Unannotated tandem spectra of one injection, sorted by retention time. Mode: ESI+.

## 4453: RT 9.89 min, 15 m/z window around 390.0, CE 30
#Peak m/z, height
385.2917, 13
377.3528, 17
197.2013, 32
195.1227, 19
167.0342, 14
150.0269, 10
149.0232, 100
109.1016, 12
95.0860, 14
90.9771, 13
89.0602, 15
83.0861, 14
81.0704, 13
80.9483, 25
71.0862, 19
69.0707, 16
64.9782, 18
57.0707, 22

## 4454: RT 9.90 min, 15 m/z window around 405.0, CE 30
#Peak m/z, height
399.3526, 21
399.3038, 54
195.1230, 26
123.0416, 17
109.1014, 22
107.0527, 30
95.0858, 26
93.0371, 20
90.9772, 40
89.0602, 32
83.0859, 21
82.9454, 28
81.0705, 19
80.9484, 100
71.0861, 29
69.0706, 18
64.9782, 44
57.0706, 28

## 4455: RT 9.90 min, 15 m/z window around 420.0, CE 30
#Peak m/z, height
417.3461, 16
414.2703, 12
413.2665, 27
239.1497, 19
237.0789, 36
149.0232, 76
127.1483, 16
120.0891, 11
119.0856, 100
95.0859, 12
90.9772, 20
89.0603, 23
85.1016, 40
80.9483, 40
71.0861, 73
69.0706, 11
64.9780, 21
57.0707, 46

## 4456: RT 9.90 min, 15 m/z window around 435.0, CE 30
#Peak m/z, height
429.3175, 45
239.1486, 61
237.0789, 58
226.9516, 24
158.9646, 21
133.0859, 37
109.1016, 26
95.0860, 23
90.9771, 100
89.0601, 76
83.0861, 20
82.9454, 34
81.0705, 30
80.9484, 95
69.0706, 28
64.9781, 37
57.0707, 39
51.9407, 23

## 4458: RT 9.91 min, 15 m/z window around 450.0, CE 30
#Peak m/z, height
443.3336, 100
428.1320, 39
239.1493, 52
149.0232, 71
133.0861, 37
109.1014, 34
95.0859, 33
91.0578, 48
90.9771, 77
89.0602, 69
82.9453, 33
80.9485, 99
71.0862, 55
69.0706, 34
64.9782, 73
59.0612, 39
57.0707, 61
51.9407, 37

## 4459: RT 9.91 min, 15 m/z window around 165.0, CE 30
#Peak m/z, height
163.1116, 100
163.0390, 19
159.0131, 15
158.1539, 15
158.0168, 30
157.0178, 30
134.0727, 16
132.9586, 45
130.9818, 15
123.0805, 18
122.9740, 21
119.9511, 16
109.0650, 23
104.9636, 24
90.9481, 22
89.0714, 18
72.0450, 15
51.9402, 19

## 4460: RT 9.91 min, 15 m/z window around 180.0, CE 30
#Peak m/z, height
178.1071, 12
177.9563, 16
163.9769, 16
161.0097, 12
160.0134, 14
159.0130, 100
156.9977, 10
144.9974, 17
132.9588, 23
132.1018, 11
130.9818, 28
123.0805, 14
119.9510, 15
116.9663, 37
102.9485, 14
95.0859, 10
73.0291, 10
51.9408, 15

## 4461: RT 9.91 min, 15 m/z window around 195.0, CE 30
#Peak m/z, height
195.1742, 18
191.1425, 13
188.0086, 13
187.0088, 100
172.9932, 21
156.9983, 47
139.1115, 21
132.1019, 17
121.1012, 13
111.1170, 16
100.0761, 13
95.0860, 19
89.0602, 14
81.0704, 17
74.0970, 42
69.0706, 30
57.0707, 19
55.0549, 13

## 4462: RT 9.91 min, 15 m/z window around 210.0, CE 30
#Peak m/z, height
209.1532, 11
209.1164, 15
202.9635, 98
202.0247, 11
201.0243, 100
192.9616, 17
188.9477, 13
187.0085, 28
186.9688, 28
177.9563, 11
174.9322, 11
171.0138, 64
160.9166, 24
156.9983, 11
149.0234, 13
141.0003, 17
80.9484, 25
57.0701, 11

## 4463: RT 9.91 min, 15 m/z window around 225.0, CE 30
#Peak m/z, height
224.1280, 61
219.0459, 16
215.0400, 100
201.0246, 38
192.9625, 17
187.0092, 24
185.0295, 76
171.0139, 32
165.0544, 26
141.0004, 23
121.0649, 17
95.0860, 23
95.0496, 30
93.0703, 41
90.9771, 96
81.0704, 19
69.0705, 17
57.0707, 20

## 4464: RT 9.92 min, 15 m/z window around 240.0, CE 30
#Peak m/z, height
239.0716, 7
238.0799, 17
237.1460, 8
237.0790, 81
231.0349, 14
226.8931, 15
223.0634, 22
201.0242, 15
171.0137, 7
123.1168, 29
107.0531, 7
95.0859, 13
91.0581, 12
81.0704, 26
69.0706, 8
67.0548, 9
58.0659, 100
57.0706, 20

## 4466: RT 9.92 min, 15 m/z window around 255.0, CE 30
#Peak m/z, height
253.1402, 20
251.1257, 25
249.1846, 100
245.0505, 34
218.8682, 35
215.0403, 43
209.1175, 20
185.0296, 22
109.1016, 20
98.9847, 26
95.0860, 30
90.9771, 36
83.0861, 19
81.0705, 29
80.9485, 32
69.0705, 26
57.0707, 50
51.9408, 27

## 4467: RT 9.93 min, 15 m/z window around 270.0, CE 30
#Peak m/z, height
236.8783, 34
220.8842, 78
219.8745, 35
218.8682, 100
109.1013, 32
106.0866, 29
95.0859, 46
88.0762, 48
85.1017, 21
83.0861, 31
81.0704, 40
71.0862, 41
70.0658, 27
69.0705, 30
67.9356, 29
67.0549, 22
57.0706, 80
51.9407, 55

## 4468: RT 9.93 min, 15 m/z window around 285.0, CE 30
#Peak m/z, height
284.2947, 43
283.2585, 24
282.2783, 71
236.8790, 30
226.8937, 24
220.8839, 100
219.8745, 27
218.8686, 74
208.8835, 45
102.9484, 52
95.0858, 30
83.0860, 25
81.0704, 30
72.9377, 24
69.0705, 29
67.9356, 22
57.0706, 40
51.9407, 38

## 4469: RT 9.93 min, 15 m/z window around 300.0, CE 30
#Peak m/z, height
268.9036, 25
254.8877, 22
236.8782, 42
226.8937, 38
220.8845, 40
219.8704, 25
218.8684, 100
208.8833, 18
109.1016, 26
95.0859, 33
90.9771, 75
83.0863, 20
81.0704, 24
80.9485, 27
71.0862, 24
69.0707, 27
57.0706, 39
51.9408, 24

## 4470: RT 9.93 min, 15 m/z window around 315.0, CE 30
#Peak m/z, height
314.2772, 23
313.2736, 100
311.0982, 25
310.3088, 24
309.2033, 46
237.1118, 35
220.8844, 21
218.8687, 28
209.1169, 39
109.1012, 20
95.0859, 28
93.0370, 35
91.0582, 34
83.0861, 23
77.0423, 23
71.0862, 39
69.0705, 28
57.0707, 68

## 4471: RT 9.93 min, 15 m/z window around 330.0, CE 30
#Peak m/z, height
330.3363, 10
327.0771, 10
326.2951, 10
325.2920, 36
313.2720, 7
220.8839, 6
218.8685, 10
109.1015, 6
98.9845, 13
95.0859, 10
94.0362, 6
93.0371, 100
83.0860, 6
81.0705, 7
80.9484, 6
75.0267, 23
71.0862, 7
57.0707, 11

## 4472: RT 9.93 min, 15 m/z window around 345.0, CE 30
#Peak m/z, height
342.3081, 22
342.2637, 38
341.3046, 87
330.3261, 29
329.3232, 100
105.0735, 21
95.0859, 21
93.0371, 99
91.0579, 66
85.1016, 20
83.0861, 22
81.0704, 24
77.0423, 55
75.0267, 20
71.0862, 35
69.0706, 19
58.0659, 33
57.0707, 53

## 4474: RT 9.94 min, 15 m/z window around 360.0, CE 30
#Peak m/z, height
358.3695, 8
355.2744, 7
354.2689, 25
353.2658, 100
341.3051, 16
267.2680, 7
266.9815, 9
109.1015, 8
95.0860, 12
93.0371, 17
90.9771, 11
85.1016, 9
83.0862, 8
81.0703, 8
80.9483, 11
71.0862, 11
69.0704, 10
57.0706, 22

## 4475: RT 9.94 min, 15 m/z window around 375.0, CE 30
#Peak m/z, height
369.3004, 30
368.4234, 29
195.1216, 27
133.0861, 26
123.0420, 24
109.1014, 51
95.0860, 36
93.0369, 69
91.0580, 66
90.9771, 66
89.0602, 57
83.0858, 36
81.0702, 42
80.9483, 100
69.0705, 50
64.9780, 44
57.0707, 57
55.0550, 28

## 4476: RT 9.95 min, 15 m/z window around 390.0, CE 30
#Peak m/z, height
385.2919, 11
377.3517, 22
198.1854, 10
197.2012, 33
195.1225, 21
167.0336, 17
149.0231, 100
109.1015, 14
95.0858, 13
90.9771, 13
89.0600, 20
83.0860, 10
81.0704, 10
80.9484, 22
71.0862, 23
69.0706, 20
64.9781, 13
57.0707, 25

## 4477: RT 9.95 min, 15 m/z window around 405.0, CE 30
#Peak m/z, height
399.3044, 49
195.1223, 19
123.0415, 16
109.1014, 22
107.0523, 21
95.0858, 27
90.9770, 27
89.0600, 17
85.1015, 19
83.0860, 16
82.9454, 20
80.9484, 100
71.0861, 26
69.0704, 23
64.9781, 40
57.0706, 31
55.0550, 16
51.9408, 19

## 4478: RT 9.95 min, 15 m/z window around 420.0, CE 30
#Peak m/z, height
417.3448, 13
413.2661, 24
239.1487, 19
237.0784, 30
149.0231, 70
133.0860, 11
120.0892, 12
119.0856, 100
95.0859, 14
90.9769, 18
89.0601, 20
85.1017, 43
82.9454, 11
81.0704, 11
80.9484, 31
71.0862, 72
64.9781, 14
57.0707, 42

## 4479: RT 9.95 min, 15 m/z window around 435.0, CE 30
#Peak m/z, height
429.3232, 42
313.2748, 25
239.1483, 80
237.0790, 59
226.9509, 45
158.9639, 37
133.0860, 47
109.1014, 28
95.0860, 41
90.9770, 77
89.0602, 91
82.9454, 32
81.0703, 30
80.9485, 100
71.0862, 31
69.0705, 25
64.9781, 61
57.0707, 37

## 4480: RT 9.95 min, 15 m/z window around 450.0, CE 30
#Peak m/z, height
444.3398, 24
443.3359, 100
428.1343, 31
239.1488, 58
149.0232, 55
133.0863, 30
109.1014, 22
91.0578, 32
90.9771, 38
89.0601, 68
83.0859, 26
80.9484, 73
71.0862, 31
69.0704, 28
64.9782, 57
59.0611, 37
57.0706, 42
51.9408, 20

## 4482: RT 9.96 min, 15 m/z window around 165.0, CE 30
#Peak m/z, height
163.1115, 100
163.0387, 18
159.0129, 16
158.1537, 17
158.0168, 32
157.0177, 34
134.0725, 18
132.9585, 45
130.9816, 15
123.0805, 19
122.9739, 25
119.9510, 18
109.0650, 21
104.9636, 25
90.9481, 23
89.0714, 20
81.0704, 16
51.9401, 17

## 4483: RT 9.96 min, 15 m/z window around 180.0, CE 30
#Peak m/z, height
178.1072, 12
177.9562, 14
173.0784, 11
163.9768, 16
161.0093, 14
160.0133, 14
159.0130, 100
156.9976, 11
144.9972, 17
132.9587, 23
132.1019, 12
130.9817, 29
123.0804, 13
119.9509, 14
116.9663, 35
102.9483, 13
73.0290, 11
51.9407, 15

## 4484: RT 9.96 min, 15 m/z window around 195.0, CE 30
#Peak m/z, height
195.1740, 20
191.1423, 21
187.0087, 100
172.9931, 20
156.9982, 53
139.1114, 26
132.1018, 22
121.1015, 14
111.1170, 15
107.0858, 15
100.0761, 15
95.0859, 23
93.0703, 16
89.0602, 18
81.0704, 18
74.0970, 45
69.0705, 32
57.0706, 24

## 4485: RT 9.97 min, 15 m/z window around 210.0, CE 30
#Peak m/z, height
209.1163, 15
202.9635, 88
202.0247, 13
201.0243, 100
192.9617, 15
188.9476, 11
187.0086, 29
186.9688, 27
177.9562, 10
171.0137, 62
160.9166, 24
158.0271, 10
156.9979, 14
149.0232, 15
141.0002, 17
95.0495, 11
80.9484, 31
57.0707, 11

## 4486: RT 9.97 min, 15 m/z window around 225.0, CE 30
#Peak m/z, height
224.1279, 41
217.0190, 11
215.0399, 72
201.0242, 29
187.0093, 17
185.0294, 54
171.0137, 21
165.0546, 18
141.0005, 13
121.0648, 10
95.0858, 12
95.0496, 20
93.0702, 26
90.9771, 100
81.0704, 13
79.0547, 10
69.0705, 12
57.0706, 12

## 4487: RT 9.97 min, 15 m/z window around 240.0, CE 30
#Peak m/z, height
239.0725, 10
238.0799, 19
237.1464, 11
237.0791, 86
235.1688, 9
231.0347, 16
226.8935, 19
223.0634, 20
218.8680, 8
201.0244, 15
171.0135, 8
123.1168, 30
95.0859, 13
91.0581, 14
81.0704, 24
67.0549, 9
58.0659, 100
57.0706, 20

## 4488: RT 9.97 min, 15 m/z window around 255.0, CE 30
#Peak m/z, height
253.1403, 22
251.1267, 23
249.1842, 100
245.0507, 40
218.8681, 30
215.0395, 38
209.1171, 22
109.1013, 25
98.9845, 27
95.0859, 34
90.9770, 41
81.0703, 30
80.9484, 28
71.0862, 21
69.0705, 24
67.0549, 21
57.0706, 53
51.9407, 30

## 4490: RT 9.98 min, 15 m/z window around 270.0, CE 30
#Peak m/z, height
236.8784, 37
220.8840, 78
219.8752, 40
218.8683, 100
208.8839, 28
109.1013, 35
106.0865, 33
95.0859, 55
88.0761, 51
83.0859, 30
81.0703, 36
72.9377, 24
71.0862, 45
70.0658, 27
69.0705, 30
67.0549, 26
57.0706, 79
51.9407, 67

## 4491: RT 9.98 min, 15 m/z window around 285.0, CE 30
#Peak m/z, height
284.2945, 48
283.2579, 25
282.2780, 59
281.2947, 22
236.8785, 27
220.8839, 100
219.8722, 26
218.8683, 83
208.8835, 40
149.0234, 21
102.9485, 54
95.0859, 29
83.0860, 22
81.0704, 24
72.9377, 22
69.0705, 32
57.0706, 35
51.9407, 38

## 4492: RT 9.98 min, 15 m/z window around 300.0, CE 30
#Peak m/z, height
268.9047, 21
254.8878, 24
236.8787, 34
226.8935, 37
220.8843, 44
219.8691, 26
218.8683, 100
208.8833, 20
109.1013, 24
95.0859, 27
90.9771, 52
83.0860, 18
81.0705, 22
80.9483, 27
69.0707, 23
67.0548, 18
57.0707, 44
51.9407, 24

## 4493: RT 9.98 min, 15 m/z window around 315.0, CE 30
#Peak m/z, height
314.2760, 24
313.2733, 100
311.0984, 26
310.3085, 23
309.2030, 43
237.1122, 34
225.0424, 18
218.8695, 21
209.1170, 44
109.1015, 20
95.0859, 28
93.0371, 25
91.0581, 31
83.0859, 19
81.0704, 21
71.0861, 33
69.0705, 23
57.0707, 61

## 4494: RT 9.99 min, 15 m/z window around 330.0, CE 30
#Peak m/z, height
330.3372, 11
327.0760, 9
326.2945, 13
325.2920, 45
313.2724, 8
220.8842, 5
218.8686, 10
109.1014, 9
98.9846, 13
95.0860, 11
93.0371, 100
83.0861, 6
81.0705, 7
80.9484, 10
75.0267, 27
71.0862, 8
69.0706, 6
57.0707, 15

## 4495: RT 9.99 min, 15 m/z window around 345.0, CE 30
#Peak m/z, height
342.3079, 23
342.2634, 38
341.3048, 94
330.3253, 23
329.3232, 94
105.0732, 24
95.0859, 26
93.0371, 100
91.0579, 63
85.1017, 22
83.0860, 22
81.0704, 26
77.0423, 58
75.0267, 23
71.0862, 40
69.0705, 25
58.0659, 47
57.0706, 57

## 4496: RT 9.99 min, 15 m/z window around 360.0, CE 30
#Peak m/z, height
358.3670, 9
355.2743, 10
354.2688, 31
353.2659, 100
341.3054, 15
109.1015, 8
97.1014, 8
95.0858, 16
93.0370, 21
90.9770, 19
85.1017, 9
83.0859, 7
81.0704, 11
80.9484, 13
71.0862, 14
69.0704, 7
64.9781, 8
57.0706, 25

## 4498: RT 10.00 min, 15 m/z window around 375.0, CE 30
#Peak m/z, height
355.0694, 34
195.1226, 60
167.0552, 38
109.1011, 44
95.0858, 49
93.0371, 75
91.0581, 77
90.9772, 69
89.0601, 49
83.0860, 33
81.0702, 37
80.9484, 100
73.0473, 31
71.0861, 38
69.0705, 44
67.0549, 33
64.9780, 43
57.0706, 55

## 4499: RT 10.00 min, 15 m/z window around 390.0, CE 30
#Peak m/z, height
385.2932, 10
377.3554, 15
197.2011, 32
195.1223, 17
167.0335, 18
149.0233, 100
109.1016, 11
95.0859, 15
90.9769, 15
89.0601, 19
83.0860, 10
82.9454, 9
81.0704, 12
80.9483, 25
71.0862, 23
69.0707, 19
64.9780, 14
57.0707, 29

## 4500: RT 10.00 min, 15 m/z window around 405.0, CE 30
#Peak m/z, height
399.3524, 21
399.3081, 69
195.1227, 33
121.1019, 21
109.1018, 23
107.0526, 31
97.1015, 27
95.0858, 25
90.9771, 34
89.0600, 36
81.0703, 31
80.9484, 100
71.0861, 36
69.0705, 31
67.0549, 22
64.9780, 59
57.0706, 43
51.9407, 21

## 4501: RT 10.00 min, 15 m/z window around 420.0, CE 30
#Peak m/z, height
417.3424, 16
414.2713, 9
413.2664, 18
239.1493, 16
237.0787, 35
149.0233, 60
133.0859, 9
127.1483, 11
119.0856, 100
95.0859, 10
90.9771, 18
89.0601, 16
85.1017, 41
80.9484, 29
71.0862, 68
69.0705, 10
64.9780, 15
57.0706, 39

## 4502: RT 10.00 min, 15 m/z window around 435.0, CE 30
#Peak m/z, height
429.3148, 31
321.8174, 15
239.1481, 42
237.0792, 25
226.9512, 48
158.9642, 15
133.0859, 24
109.1016, 20
95.0860, 16
90.9770, 100
89.0600, 51
83.0861, 16
82.9453, 16
80.9484, 78
69.0705, 21
64.9780, 45
59.0611, 14
57.0706, 22

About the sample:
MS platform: Thermo Q Exactive Orbitrap
Material: small molecule standard mixes
Run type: standard
Method: positive ion mode, C18 reversed phase
Sample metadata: pulldowngroup: standards; chromatography: Reversed phase; Thermo Hypersil GOLD aQ C18 (100 x 2.1mm,1.9um); sample source: standards (STD)
Data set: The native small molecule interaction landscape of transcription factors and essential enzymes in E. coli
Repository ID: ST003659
